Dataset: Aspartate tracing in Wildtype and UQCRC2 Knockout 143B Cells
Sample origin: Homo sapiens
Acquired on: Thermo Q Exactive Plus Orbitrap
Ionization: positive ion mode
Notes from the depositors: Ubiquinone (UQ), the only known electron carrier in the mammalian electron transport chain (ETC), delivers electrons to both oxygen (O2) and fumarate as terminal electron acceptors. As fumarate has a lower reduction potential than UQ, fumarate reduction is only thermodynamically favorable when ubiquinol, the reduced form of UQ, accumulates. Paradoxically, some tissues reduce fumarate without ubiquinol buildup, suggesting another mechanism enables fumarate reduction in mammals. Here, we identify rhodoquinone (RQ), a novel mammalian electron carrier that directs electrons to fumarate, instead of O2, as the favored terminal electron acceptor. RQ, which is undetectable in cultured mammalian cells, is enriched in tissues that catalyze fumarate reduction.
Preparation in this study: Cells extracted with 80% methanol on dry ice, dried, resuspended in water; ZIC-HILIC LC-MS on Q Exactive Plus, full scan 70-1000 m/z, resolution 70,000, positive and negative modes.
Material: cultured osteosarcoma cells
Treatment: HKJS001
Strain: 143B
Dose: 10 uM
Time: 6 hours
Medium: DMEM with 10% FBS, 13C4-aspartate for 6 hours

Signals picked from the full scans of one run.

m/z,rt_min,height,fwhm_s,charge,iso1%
144.982,10.74,1.7e6,22,-,-
146.980,10.74,7.6e5,28,-,-
635.141,10.79,3.3e5,16,1,24
613.158,10.82,2.7e6,16,1,25
307.083,10.84,3.0e5,13,2,24
669.078,10.87,2.5e5,17,-,-
88.076,10.89,8.8e6,13,-,-
144.982,10.89,1.5e6,10,-,-
215.153,10.94,3.3e5,6,-,-
171.149,10.99,7.6e6,20,-,-
131.085,11.01,8.8e5,125,-,-
144.982,11.06,1.5e6,7,1,5
249.071,11.06,4.9e5,15,-,-
74.097,11.08,8.6e6,6,-,-
118.086,11.08,1.1e6,47,-,-
171.149,11.11,7.5e6,15,-,-
114.091,11.11,6.7e5,25,-,-
88.076,11.13,9.3e6,18,-,-
74.097,11.13,8.3e6,6,-,-
144.982,11.13,1.6e6,7,1,5
146.980,11.25,6.8e5,12,-,-
189.159,11.25,3.7e5,22,-,-
322.992,11.28,4.3e5,23,1,7
144.982,11.30,1.5e6,15,-,-
123.055,11.35,4.1e6,47,-,-
149.023,11.35,1.6e6,201,-,-
74.097,11.38,8.6e6,22,-,-
88.076,11.40,9.8e6,26,-,-
114.091,11.40,6.8e5,22,-,-
116.071,11.52,4.6e5,23,1,7
144.982,11.55,1.3e6,23,-,-
133.097,11.55,3.6e5,22,-,-
119.086,11.62,5.1e5,140,-,-
171.149,11.72,7.4e6,6,-,-
88.076,11.74,9.4e6,16,-,-
215.154,11.74,7.6e5,6,-,-
161.128,11.81,3.1e5,25,-,-
74.097,11.89,8.6e6,15,-,-
171.149,11.94,7.6e6,13,-,-
123.055,11.94,3.9e6,32,-,-
